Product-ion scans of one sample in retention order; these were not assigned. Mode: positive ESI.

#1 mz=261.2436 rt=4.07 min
201.0914 100
243.1362 69
148.0159 65
256.7718 60
143.1003 59
215.1244 58
232.9144 57
257.0602 54
250.3002 54
155.9238 54
59.0679 50
63.0666 50

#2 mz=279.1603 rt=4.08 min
149.0226 100
191.1061 38
261.1494 38
279.1598 37
160.1809 23
196.0143 22
266.9700 21
156.9277 21
120.8533 21
164.1709 20
183.8671 20
127.1261 19
87.9882 19

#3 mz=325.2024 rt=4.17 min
237.1116 100
209.1165 47
269.1376 13
293.1729 5
251.1272 4

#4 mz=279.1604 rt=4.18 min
279.1593 100
149.0235 86
125.1051 33
228.1364 30
191.1069 26
219.1012 26
82.1132 26
167.2085 26
112.0760 24
69.9928 22
57.8957 22

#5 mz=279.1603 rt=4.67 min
149.0231 100
219.1010 44
261.1477 37
125.0588 28
125.1389 26
116.8665 26
233.9624 25
101.1309 25
52.9939 24
220.8462 24

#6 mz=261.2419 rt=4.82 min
201.0895 100
201.1270 78
89.0593 62
196.0238 61
233.9660 58
116.9512 57
176.9290 55
127.0696 53
208.0756 53
206.2198 53
53.9947 49

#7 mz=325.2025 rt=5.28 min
237.1112 100
209.1163 43
269.1364 16
293.1739 4
325.2000 2
219.1002 2

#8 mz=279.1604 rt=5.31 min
149.0226 100
279.1593 85
219.0551 39
169.9720 26
98.9693 21
87.0390 20
196.1894 19
166.1914 19
63.9562 17

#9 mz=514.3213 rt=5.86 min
215.1271 100
259.1531 22
303.1797 13
285.8277 5
89.0590 4
347.2051 4
114.8464 4
133.0844 4
442.6960 4
382.6844 4
305.2461 4
183.0189 4
56.9517 3
68.9270 3
65.0653 3
59.9031 3
66.9068 3

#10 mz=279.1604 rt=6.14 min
149.0229 100
279.1579 70
191.1049 39
219.1378 30
261.1474 29
124.8966 24
234.8088 24
97.0836 23
152.0250 23
120.9963 23
268.1138 22
208.0755 21
181.9066 21
98.9847 21
84.0626 20
107.0729 20

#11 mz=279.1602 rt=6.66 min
149.0227 100
279.1584 48
169.0983 32
149.0960 24
127.8488 23
236.2871 21
208.0401 21
271.9649 21
86.0824 20
76.0482 20
57.9284 18

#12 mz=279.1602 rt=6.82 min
149.0229 100
279.1586 60
261.1117 40
261.1465 24
100.0610 23
88.0024 23
59.0682 22
198.0963 22
136.8983 22
129.9337 21
93.9834 21
54.9682 21
112.1217 20

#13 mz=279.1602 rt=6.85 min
149.0224 100
279.1613 67
233.1141 35
175.1308 22
83.0928 21
61.9638 21
127.1236 20

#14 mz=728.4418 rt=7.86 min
215.1271 100
259.1534 17
303.1797 16
56.9578 4
101.0637 4
199.1329 4
519.3544 4
206.1943 4
214.1629 4
201.1124 4
197.1179 4
247.9096 4
328.3113 4
297.6732 4
634.8551 4
335.2324 3
612.7420 3
175.9207 3
322.9908 3
243.8825 3
59.9348 3
53.9155 3

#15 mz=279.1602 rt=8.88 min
149.0228 100
279.1575 47
185.7991 36
96.9528 26
147.8338 25
66.0947 24
269.1443 24
140.8368 23
154.1428 23
171.1118 23
219.0965 22
174.8584 22
60.9993 22
181.0513 22
78.0798 21
57.0145 21

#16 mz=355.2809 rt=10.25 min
355.2804 100
355.2458 20
354.3726 1
355.2155 1
355.1956 1
355.1584 1
355.3605 1

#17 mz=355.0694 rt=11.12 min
91.0568 100
285.0086 73
355.0705 72
303.0194 38
268.9776 29
286.9879 21
114.0728 19
73.0462 6
304.9986 5
339.0385 4
109.0672 4
149.1896 2
93.0361 2

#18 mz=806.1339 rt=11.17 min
167.0549 100
239.0941 58
91.0568 41
596.9334 32
149.0442 29
299.0608 28
462.9474 20
480.9592 18
301.0582 16
169.0513 15
241.0910 15
240.0951 14
225.0428 14
168.0546 13
614.9397 11
300.0614 11
460.9528 11
478.9600 10
221.0829 9
479.9585 9
114.0730 9
73.0464 8

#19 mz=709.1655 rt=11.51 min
709.1649 100
78.9064 1
132.0199 1
327.2517 1
465.3354 1
556.1112 1
476.8139 1
248.8017 1
430.2025 1
503.7863 1
320.9312 1
50.0692 1
284.2265 1
86.9250 1
105.8956 1
339.8300 1
485.1157 1
361.1469 1
248.0724 1

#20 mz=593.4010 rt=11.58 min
593.4041 100
310.3094 15
481.2755 14
327.3369 7
327.2498 5
309.3271 4
65.9329 4
276.1237 2
280.7526 2
417.7011 2
445.4472 2
152.0240 2
92.9251 2
72.0053 2
54.9203 2
109.8411 2
142.9972 2
67.0498 2

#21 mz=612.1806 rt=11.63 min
357.0668 100
355.0689 58
239.0942 53
91.0569 42
299.0609 38
356.0694 34
301.0584 31
167.0549 28
241.0912 24
285.0083 21
420.9921 18
240.0952 17
375.0776 17
300.0614 15
287.0096 14
303.0193 12
114.0729 11
373.0785 10
221.0832 9
268.9774 9
346.9729 9
417.0333 9

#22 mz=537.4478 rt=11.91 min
537.4468 100
282.2781 35
299.3046 11
281.2940 8

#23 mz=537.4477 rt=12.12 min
537.4468 100
282.2780 12
299.3047 4
281.2940 3
283.2814 1

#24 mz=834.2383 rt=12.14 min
299.0608 100
239.0943 83
355.0691 81
357.0668 54
167.0549 54
356.0699 39
301.0586 39
359.0272 37
300.0616 33
91.0569 30
361.0250 28
225.0423 27
360.0272 20
285.0082 20
240.0954 20
241.0911 19
373.0794 17
149.0442 16
303.0196 14
221.0837 13
375.0769 12
344.9736 12

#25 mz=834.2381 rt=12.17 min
299.0607 100
239.0942 83
355.0686 81
357.0669 60
167.0548 53
356.0693 42
359.0273 41
301.0583 40
300.0611 32
225.0420 29
361.0253 28
91.0568 26
240.0945 23
241.0911 22
360.0278 20
285.0085 18
149.0444 15
373.0791 14
344.9737 14
221.0834 14
303.0190 12
375.0771 12

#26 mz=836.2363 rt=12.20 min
301.0581 100
299.0605 95
239.0940 94
357.0666 94
167.0548 63
241.0907 54
355.0683 53
356.0688 52
300.0609 52
361.0245 52
240.0939 44
358.0661 40
91.0568 37
225.0416 31
360.0282 30
359.0295 29
149.0442 25
302.0574 24
359.0677 24
346.9723 20
287.0091 20
375.0754 20

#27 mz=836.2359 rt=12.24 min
239.0943 100
301.0587 96
357.0668 96
299.0608 92
167.0550 76
241.0912 60
361.0255 58
300.0618 55
355.0684 51
91.0568 48
356.0696 47
240.0942 46
359.0657 33
225.0420 33
169.0513 31
359.0264 31
358.0682 31
360.0281 29
302.0584 27
149.0445 23
346.9759 22
168.0553 21

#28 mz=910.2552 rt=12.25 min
361.0249 100
239.0945 80
359.0283 67
167.0549 66
299.0612 65
301.0588 57
357.0673 57
360.0278 54
240.0949 40
300.0607 39
355.0681 38
241.0911 36
362.0253 32
91.0569 32
356.0703 31
225.0421 31
227.0409 26
363.0228 25
358.0681 18
169.0518 18
226.0430 17
302.0579 16

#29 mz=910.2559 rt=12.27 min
361.0246 100
239.0941 82
359.0267 80
167.0548 67
299.0609 62
360.0285 59
301.0588 58
357.0665 55
241.0908 49
225.0422 47
91.0568 44
240.0954 43
362.0255 40
355.0685 39
300.0613 38
356.0688 36
363.0229 24
169.0514 21
358.0690 21
227.0385 20
285.0074 18
149.0445 17

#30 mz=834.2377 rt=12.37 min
299.0606 100
239.0941 86
355.0685 85
357.0667 62
167.0548 57
356.0692 41
301.0582 41
359.0272 41
300.0615 37
361.0246 29
225.0422 29
91.0568 27
240.0952 24
360.0272 22
285.0084 20
149.0443 19
241.0912 19
373.0792 17
344.9746 13
221.0833 13
303.0194 12
375.0772 11

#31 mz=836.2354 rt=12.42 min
357.0666 100
301.0581 91
239.0945 81
299.0606 80
167.0547 76
300.0613 58
241.0914 50
356.0696 47
361.0249 43
355.0685 41
91.0568 38
240.0953 34
358.0677 31
360.0276 26
359.0294 26
359.0591 25
225.0420 23
302.0593 21
169.0518 20
227.0396 20
362.0239 20
168.0551 19

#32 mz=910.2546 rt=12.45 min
361.0250 100
239.0939 84
360.0274 71
167.0549 66
359.0276 66
299.0603 63
357.0666 59
301.0580 56
241.0909 47
225.0419 45
240.0945 43
300.0611 40
91.0568 40
356.0693 38
355.0691 38
362.0252 37
227.0390 25
149.0442 24
363.0221 22
358.0667 20
169.0514 18
226.0417 18

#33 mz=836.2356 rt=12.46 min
301.0581 100
357.0668 99
239.0943 95
299.0606 82
361.0250 65
167.0548 64
241.0912 57
355.0691 55
300.0615 52
356.0689 42
91.0568 40
240.0948 39
358.0659 34
359.0282 28
149.0441 27
302.0601 23
360.0282 22
225.0423 22
287.0078 21
168.0541 21
359.0674 19
169.0516 18

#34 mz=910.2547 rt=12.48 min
361.0248 100
239.0941 83
359.0274 74
167.0548 71
299.0610 67
301.0585 57
360.0274 56
357.0667 55
241.0909 44
225.0419 43
240.0951 41
91.0568 41
355.0690 37
356.0683 35
300.0615 34
362.0252 32
363.0223 25
227.0386 24
358.0667 23
226.0424 19
302.0581 18
169.0513 18

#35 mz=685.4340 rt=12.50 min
685.4330 100
670.4109 1

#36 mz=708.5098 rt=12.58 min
495.2636 100
551.3261 81
607.3875 24
439.2013 9
55.0294 5
227.1993 2
663.4487 2

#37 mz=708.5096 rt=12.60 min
495.2638 100
551.3259 85
607.3880 25
439.2008 10
55.0295 5

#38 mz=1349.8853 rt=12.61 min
686.4357 100
687.4385 53
685.4312 52
1189.4292 4
849.4681 4
504.6786 4
146.9104 4
76.9080 3
129.1560 3
368.6978 3
664.6362 3
915.0347 3
785.3414 3
1185.7024 3
182.7847 3
191.1661 3
305.9234 3
238.1184 3
677.3213 3
123.0467 3
532.5175 3
1094.1005 3

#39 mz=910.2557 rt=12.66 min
361.0249 100
239.0940 91
167.0548 73
359.0273 70
299.0607 69
360.0276 62
301.0582 59
357.0666 59
241.0910 47
225.0421 46
300.0605 43
91.0568 43
240.0943 42
355.0683 41
362.0256 36
356.0688 33
363.0228 22
149.0438 21
358.0688 20
227.0406 20
226.0417 19
169.0513 17

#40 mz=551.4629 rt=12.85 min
551.4619 100
550.6252 13
551.6210 5
551.3563 2
551.3895 2
550.5404 2
551.3099 1
551.2634 1

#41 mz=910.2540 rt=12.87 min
361.0248 100
239.0938 82
167.0545 68
359.0273 65
299.0603 60
301.0578 53
360.0275 51
357.0663 50
225.0419 44
241.0902 43
240.0949 38
91.0568 37
362.0257 37
300.0606 35
355.0681 32
356.0695 31
363.0233 25
226.0423 22
227.0380 18
169.0513 18
149.0443 16
221.0832 14

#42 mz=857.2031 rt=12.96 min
857.2020 100
203.1642 2
152.0218 2
720.5472 2
595.2573 2
555.8535 2
252.0456 2
503.8053 2
67.0797 2
520.0066 2
90.0853 2

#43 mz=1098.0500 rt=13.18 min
560.5198 100
559.5158 56
561.5217 54
104.0915 10
728.7740 7
344.2560 7
177.9357 7
598.8198 7
913.4424 7
316.6805 7
866.1647 7
81.0324 7
885.7808 7
79.0555 7
872.1479 6
549.3536 6

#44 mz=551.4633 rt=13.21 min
551.4623 100
550.6255 12
551.6222 6
551.3568 3
551.3882 2
550.5418 2
551.3127 1
551.2653 1

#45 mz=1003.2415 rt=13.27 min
1003.2410 100
624.0428 37
539.0291 33
216.1260 28
498.3722 27
664.3420 27
248.9423 23
337.6541 23
192.8618 23
466.0576 23
891.5641 22
380.7063 22
885.4026 22
616.4218 22
99.8738 21
146.8978 21
86.0701 21
242.1271 21
69.0128 21
69.0235 20

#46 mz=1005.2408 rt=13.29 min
1005.2369 100
358.9149 6
426.1345 6
582.9615 5
55.0693 5
789.3918 5
310.7194 4
838.6495 4
554.0999 4
735.2280 4
682.2610 4
588.8327 4
202.9994 4
103.0976 4
585.5389 4
114.0922 4
59.9086 4
235.9884 4
287.9849 4
123.1545 3
55.0668 3
60.0035 3

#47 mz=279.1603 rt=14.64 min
149.0226 100
279.1589 28
261.1466 20
233.1517 14
200.1672 14
95.0840 14
99.9073 14
166.9958 14
247.0937 14
126.0369 14
233.0589 13
255.8797 13
233.1157 13
133.8645 13
121.1247 13
77.0261 12
217.1207 11

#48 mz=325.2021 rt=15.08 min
237.1110 100
209.1163 53
269.1377 18
251.1246 6
177.8568 5
54.0322 4
233.1172 4
188.0828 4
191.1067 4
79.9593 4
134.1125 4
119.9770 4
239.0053 4
293.0745 4
119.8809 4
200.9094 4
289.7144 3

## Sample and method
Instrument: Q Exactive
Run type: blank
Dataset: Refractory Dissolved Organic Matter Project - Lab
